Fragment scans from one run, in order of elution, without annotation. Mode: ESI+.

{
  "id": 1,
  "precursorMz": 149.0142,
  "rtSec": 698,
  "ms2": [[103.0570, 25.13], [105.0359, 47.32], [105.0717, 21.86], [116.0729, 43.11], [116.9874, 36.38], [121.1042, 24.77], [131.0514, 100.00], [131.0907, 18.75], [132.1039, 98.39], [134.9973, 61.25]]
}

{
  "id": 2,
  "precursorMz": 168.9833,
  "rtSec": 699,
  "ms2": [[105.0713, 7.79], [107.0877, 21.63], [109.1034, 7.65], [123.1193, 13.92], [126.9475, 100.00], [133.1038, 14.67], [137.9725, 7.84], [151.1130, 9.78], [155.9836, 6.76], [158.9629, 11.06]]
}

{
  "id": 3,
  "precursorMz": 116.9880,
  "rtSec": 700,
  "ms2": [[99.0441, 6.38], [100.0776, 33.41], [100.1140, 100.00], [115.0560, 15.20]]
}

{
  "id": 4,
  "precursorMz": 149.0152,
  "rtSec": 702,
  "ms2": [[103.0569, 29.27], [105.0354, 47.99], [113.0625, 15.49], [115.0411, 14.26], [116.0723, 40.66], [116.9873, 25.74], [121.1029, 25.35], [131.0523, 100.00], [132.1048, 63.15], [134.9989, 33.94]]
}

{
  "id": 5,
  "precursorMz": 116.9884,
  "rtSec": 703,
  "ms2": [[99.0450, 6.36], [100.0790, 19.21], [100.1137, 100.00], [115.0595, 6.23]]
}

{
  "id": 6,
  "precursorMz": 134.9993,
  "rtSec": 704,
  "ms2": [[103.0418, 12.09], [107.0521, 51.27], [107.0870, 28.03], [109.0135, 100.00], [116.0727, 22.17], [116.9882, 22.34], [117.0743, 20.33], [121.0928, 13.09], [121.9686, 52.50], [134.9987, 26.60]]
}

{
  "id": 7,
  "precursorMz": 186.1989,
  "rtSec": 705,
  "ms2": [[112.9665, 12.44], [122.9431, 14.53], [126.9483, 13.53], [126.9661, 30.81], [128.9457, 19.93], [140.9541, 16.37], [141.0164, 19.85], [154.9673, 31.88], [158.9638, 41.55], [172.9796, 100.00]]
}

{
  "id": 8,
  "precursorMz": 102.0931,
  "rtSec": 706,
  "ms2": [[100.0789, 1.56], [102.0933, 100.00]]
}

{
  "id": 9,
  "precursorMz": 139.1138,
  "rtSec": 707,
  "ms2": [[121.0420, 100.00], [121.1033, 11.15], [122.0448, 5.83], [139.1148, 51.07]]
}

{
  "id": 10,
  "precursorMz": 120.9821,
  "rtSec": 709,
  "ms2": [[100.1141, 16.11], [105.0724, 5.40], [106.0675, 4.71], [107.0751, 13.07], [118.0888, 16.96], [118.1249, 100.00], [119.1280, 7.12]]
}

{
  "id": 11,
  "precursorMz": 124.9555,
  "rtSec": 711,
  "ms2": [[104.9504, 20.72], [105.0721, 16.88], [106.0704, 14.70], [106.9653, 41.07], [107.0872, 100.00], [108.9588, 13.40], [109.0796, 11.42], [110.0372, 21.41], [111.0224, 28.42], [120.9827, 17.62]]
}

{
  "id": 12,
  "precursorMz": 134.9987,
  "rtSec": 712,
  "ms2": [[103.0419, 18.28], [107.0515, 69.94], [107.0889, 26.92], [109.0122, 100.00], [116.0730, 25.18], [116.9881, 22.27], [117.0733, 24.90], [121.9682, 52.97], [133.0298, 22.88], [134.9990, 37.52]]
}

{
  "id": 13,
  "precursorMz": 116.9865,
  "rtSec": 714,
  "ms2": [[99.0465, 7.31], [100.0770, 31.53], [100.1139, 100.00], [101.0667, 8.19], [115.0580, 9.64]]
}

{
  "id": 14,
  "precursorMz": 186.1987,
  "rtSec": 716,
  "ms2": [[122.9434, 15.47], [126.9478, 16.17], [126.9662, 31.96], [128.9461, 20.28], [140.9537, 17.13], [141.0162, 21.40], [154.9679, 30.57], [158.9639, 43.77], [171.9856, 13.24], [172.9797, 100.00]]
}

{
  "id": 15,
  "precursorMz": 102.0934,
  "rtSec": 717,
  "ms2": [[101.0592, 0.77], [101.0802, 12.27], [102.0640, 0.84], [102.0934, 100.00], [102.1295, 51.37]]
}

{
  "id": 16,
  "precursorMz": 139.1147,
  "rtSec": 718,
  "ms2": [[111.0227, 4.53], [121.0420, 100.00], [121.1032, 12.18], [122.0454, 5.20], [139.1143, 59.67]]
}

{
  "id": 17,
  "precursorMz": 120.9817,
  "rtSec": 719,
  "ms2": [[100.1142, 15.87], [105.0714, 6.12], [106.0672, 6.63], [107.0752, 14.59], [118.0886, 15.62], [118.1250, 100.00], [119.1287, 8.21]]
}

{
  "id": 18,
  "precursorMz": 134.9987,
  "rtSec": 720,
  "ms2": [[105.0718, 9.14], [109.0127, 17.77], [109.0664, 5.50], [114.0938, 23.14], [115.0774, 9.20], [116.0731, 17.74], [120.9821, 4.61], [121.0420, 100.00], [121.1018, 9.45], [133.0677, 8.45]]
}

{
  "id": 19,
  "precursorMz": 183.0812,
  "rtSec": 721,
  "ms2": [[98.9862, 32.69], [105.0354, 77.44], [124.9682, 100.00], [126.9476, 66.65], [127.0179, 30.20], [150.9717, 65.72], [165.0102, 66.65], [167.9749, 53.08], [168.9822, 44.31], [183.0841, 27.05]]
}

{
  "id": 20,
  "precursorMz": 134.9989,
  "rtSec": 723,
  "ms2": [[105.0719, 7.86], [106.9653, 5.14], [109.0129, 16.47], [109.0665, 5.24], [114.0935, 22.99], [115.0776, 8.22], [116.0731, 18.59], [121.0420, 100.00], [121.1026, 10.10], [133.0675, 8.97]]
}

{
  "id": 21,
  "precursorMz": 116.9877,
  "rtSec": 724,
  "ms2": [[99.0484, 7.77], [100.0793, 28.99], [100.1150, 100.00], [115.0583, 7.77]]
}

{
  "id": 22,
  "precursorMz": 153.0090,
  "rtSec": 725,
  "ms2": [[106.9661, 23.80], [116.9879, 54.74], [120.9826, 30.30], [134.9614, 21.48], [134.9991, 85.40], [135.0466, 7.59], [135.1045, 10.80], [138.9939, 36.23], [139.0290, 12.70], [153.0100, 100.00]]
}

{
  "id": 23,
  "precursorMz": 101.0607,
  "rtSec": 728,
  "ms2": [[98.0626, 100.00]]
}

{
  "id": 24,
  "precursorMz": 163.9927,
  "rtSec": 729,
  "ms2": [[101.0103, 46.47], [105.0357, 46.22], [119.0212, 78.84], [120.1043, 31.81], [122.0987, 45.39], [136.9558, 33.16], [137.0319, 100.00], [145.0677, 35.61], [149.0327, 32.53], [150.9726, 51.14]]
}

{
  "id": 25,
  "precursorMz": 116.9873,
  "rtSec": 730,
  "ms2": [[99.0463, 5.19], [100.0774, 28.45], [100.1137, 100.00], [115.0576, 9.30]]
}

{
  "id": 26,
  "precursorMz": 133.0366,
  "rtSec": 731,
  "ms2": [[105.0722, 23.11], [114.0936, 43.53], [115.0562, 10.06], [115.0789, 26.61], [116.0729, 100.00], [117.0752, 8.94]]
}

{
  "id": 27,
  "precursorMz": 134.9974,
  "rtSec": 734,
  "ms2": [[105.0718, 10.02], [106.9660, 5.61], [109.0125, 18.99], [109.0661, 5.79], [114.0936, 25.05], [115.0774, 10.84], [116.0729, 18.85], [121.0419, 100.00], [121.1023, 9.99], [133.0679, 8.81]]
}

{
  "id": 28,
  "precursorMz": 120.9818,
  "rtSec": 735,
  "ms2": [[100.1138, 18.24], [105.0718, 5.33], [106.0676, 5.66], [107.0741, 12.20], [118.0883, 17.47], [118.1248, 100.00], [119.0892, 4.10], [119.1280, 10.21]]
}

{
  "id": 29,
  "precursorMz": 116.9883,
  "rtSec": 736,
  "ms2": [[99.0442, 6.78], [100.0771, 36.03], [100.1137, 100.00], [115.0562, 18.41]]
}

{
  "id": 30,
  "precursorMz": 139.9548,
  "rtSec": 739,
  "ms2": [[121.0419, 100.00], [121.1035, 9.00], [122.0450, 16.22], [123.0581, 28.49]]
}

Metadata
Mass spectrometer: Bruker qTOF
Preparation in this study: 1 micromolar amino acid standard mix analysed on a Bruker HD qTOF.
Sample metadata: material: amino acid standard mix, 1 micromolar; run type: standard
Data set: amino acid standard
